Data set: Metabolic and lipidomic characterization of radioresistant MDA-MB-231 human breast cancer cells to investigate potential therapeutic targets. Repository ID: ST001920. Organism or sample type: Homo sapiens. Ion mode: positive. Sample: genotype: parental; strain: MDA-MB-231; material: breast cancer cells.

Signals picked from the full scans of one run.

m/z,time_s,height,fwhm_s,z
578.6,93,3.3e4,11,-
819.0,93,5.7e4,11,-
1013.6,93,5.6e4,6,1
788.4,93,5.5e4,3,-
734.7,93,3.4e4,3,1
818.2,93,3.2e4,5,-
760.5,93,1.0e5,9,-
817.2,93,3.2e4,8,-
787.5,93,6.3e4,3,-
788.1,93,6.3e4,22,-
784.7,93,3.3e4,4,-
1017.6,93,5.0e4,1,-
608.5,93,3.2e4,3,-
732.5,93,5.5e4,4,1
611.0,93,4.0e4,9,-
758.6,93,3.9e4,7,-
1012.3,94,7.6e4,20,-
803.8,94,4.9e4,3,-
786.8,94,9.9e4,17,-
785.9,94,4.4e4,3,-
820.2,94,3.8e4,4,-
734.5,94,3.4e4,3,1
803.1,94,9.3e4,14,-
594.8,94,4.4e4,4,-
732.5,94,6.3e4,3,1
507.6,94,5.2e4,5,-
1010.4,94,3.7e4,8,-
801.9,94,5.4e4,11,-
803.2,94,9.2e4,12,-
789.3,94,3.7e4,7,1
761.6,94,5.1e4,4,1
782.6,94,3.3e4,3,-
594.9,94,4.0e4,12,-
563.1,95,3.3e4,4,-
594.3,95,3.2e4,4,-
760.6,95,1.0e5,3,1
818.5,95,4.5e4,3,-
720.5,95,3.5e4,6,-
800.7,95,5.9e4,15,-
1011.7,96,7.1e4,2,-
803.4,96,6.7e4,5,-
789.0,96,4.3e4,9,-
818.2,96,4.2e4,3,-
787.6,96,6.6e4,3,-
786.0,96,4.1e4,2,-
802.6,96,7.8e4,9,-
1013.5,96,4.2e4,6,-
787.0,96,9.0e4,8,-
761.3,97,5.0e4,4,-
804.1,97,5.3e4,1,-
1011.1,97,9.2e4,5,-
801.1,98,5.5e4,2,-
788.3,98,5.0e4,2,-
507.6,98,4.9e4,6,-
720.4,98,3.8e4,8,1
594.4,98,3.3e4,8,-
758.5,98,3.5e4,5,1
1010.7,98,5.7e4,4,-
802.9,98,7.0e4,1,-
1013.1,98,4.1e4,6,-
732.7,98,4.2e4,1,1
819.0,99,4.8e4,18,-
818.7,99,4.7e4,2,-
595.2,99,3.4e4,2,-
592.8,99,3.2e4,10,-
1013.0,99,4.4e4,8,-
610.8,99,3.6e4,15,-
609.2,99,3.4e4,8,-
760.5,99,9.4e4,5,-
609.8,99,3.3e4,13,-
732.7,99,4.1e4,1,-
819.5,99,3.7e4,2,-
1012.4,100,7.1e4,3,-
786.2,100,5.9e4,4,-
800.1,100,3.3e4,5,-
733.5,100,3.2e4,4,-
803.9,101,5.1e4,8,-
761.5,101,5.1e4,10,-
608.7,101,3.2e4,8,-
804.4,101,3.7e4,3,-
786.9,101,9.4e4,6,-
786.3,101,6.3e4,1,-
507.6,101,6.0e4,6,-
732.5,101,5.5e4,6,-
784.8,101,3.4e4,10,-
1010.7,101,5.7e4,12,-
760.1,101,4.3e4,2,-
594.8,101,3.7e4,12,-
563.2,102,3.4e4,8,-
578.7,102,3.2e4,15,-
1011.5,102,9.5e4,4,-
1011.8,102,8.9e4,3,-
802.9,102,8.6e4,14,-
611.1,102,3.5e4,4,-
1011.2,102,1.1e5,8,-
595.3,102,3.6e4,6,-
610.4,102,3.4e4,3,-
760.5,103,9.3e4,6,-
800.9,103,6.2e4,8,-
1010.4,103,4.1e4,2,-
1011.7,103,7.8e4,1,1
819.1,103,5.3e4,10,1
758.5,103,4.0e4,7,-
720.4,103,3.2e4,7,-
762.1,103,4.1e4,2,-
789.3,104,3.4e4,4,-
787.2,104,8.9e4,8,-
802.6,104,7.0e4,5,-
820.3,104,3.3e4,3,-
786.0,104,4.4e4,3,-
610.7,104,3.6e4,8,-
611.1,105,3.4e4,4,-
760.6,105,8.7e4,2,-
818.4,105,3.5e4,1,-
803.7,105,5.3e4,4,1
507.6,106,4.4e4,4,-
578.6,106,3.3e4,10,-
720.4,106,4.0e4,3,1
820.0,106,3.7e4,2,-
578.8,106,3.4e4,11,-
1011.4,106,1.1e5,9,-
732.5,106,5.2e4,3,1
788.7,106,4.4e4,11,-
804.1,107,4.7e4,4,1
761.2,107,4.5e4,4,-
1012.4,107,7.6e4,3,-
760.5,107,9.2e4,5,-
787.9,107,7.4e4,16,-
1011.7,107,7.9e4,3,-
820.1,107,3.5e4,3,-
732.5,107,4.9e4,2,-
789.0,107,4.2e4,11,-
818.2,107,3.3e4,2,-
816.9,107,3.1e4,7,-
720.4,108,3.4e4,2,1
760.2,108,5.3e4,1,-
1071.3,108,4.0e4,0,-
1010.4,108,3.7e4,3,-
803.2,108,7.5e4,5,-
611.9,108,3.4e4,2,-
803.9,108,6.4e4,10,-
786.0,108,3.6e4,2,-
608.8,109,3.4e4,7,-
732.5,109,5.7e4,5,-
720.4,109,3.9e4,3,1
1012.6,109,7.3e4,2,-
758.6,109,3.7e4,16,-
608.3,109,3.3e4,4,-
787.8,109,7.5e4,12,-
507.6,109,4.9e4,3,-
1013.2,109,4.5e4,10,-
819.0,110,6.3e4,6,1
802.1,110,5.2e4,12,-
819.2,110,4.6e4,1,-
818.6,110,4.4e4,4,-
761.4,110,4.5e4,5,-
801.0,110,6.1e4,11,-
578.8,110,3.2e4,6,-
804.0,111,4.9e4,3,-
594.9,111,3.9e4,8,-
608.6,111,3.2e4,6,-
760.0,111,3.8e4,0,-
506.6,112,1.3e5,23,-
720.4,112,4.0e4,4,-
1011.2,112,9.4e4,9,1
789.1,112,3.4e4,8,-
789.0,112,3.2e4,7,-
760.5,112,8.5e4,4,-
507.6,112,5.4e4,3,-
788.6,112,4.1e4,5,-
759.0,113,3.2e4,4,-
801.1,113,6.0e4,3,-
801.7,113,4.1e4,8,-
507.6,113,4.9e4,2,-
786.0,113,3.2e4,2,-
803.4,114,7.0e4,5,-
1012.3,114,7.5e4,13,-
610.1,114,3.4e4,4,-
761.2,114,4.2e4,2,-
818.4,114,3.7e4,2,-
801.3,114,4.1e4,1,-
820.2,114,3.2e4,5,-
611.0,114,3.9e4,5,-
761.7,115,4.5e4,3,-
820.0,116,3.7e4,11,1
803.1,116,8.4e4,10,-
800.8,116,5.4e4,4,-
817.2,116,3.3e4,2,-
1011.7,116,7.0e4,1,-
801.6,117,5.1e4,2,-
803.7,117,5.8e4,8,-
820.1,117,3.4e4,4,-
788.6,117,4.2e4,2,-
789.4,117,3.5e4,4,-
802.9,117,7.7e4,2,-
820.3,118,3.6e4,2,-
720.2,118,3.8e4,2,-
732.5,118,5.6e4,7,-
1013.7,118,3.3e4,5,-
720.5,119,3.7e4,4,-
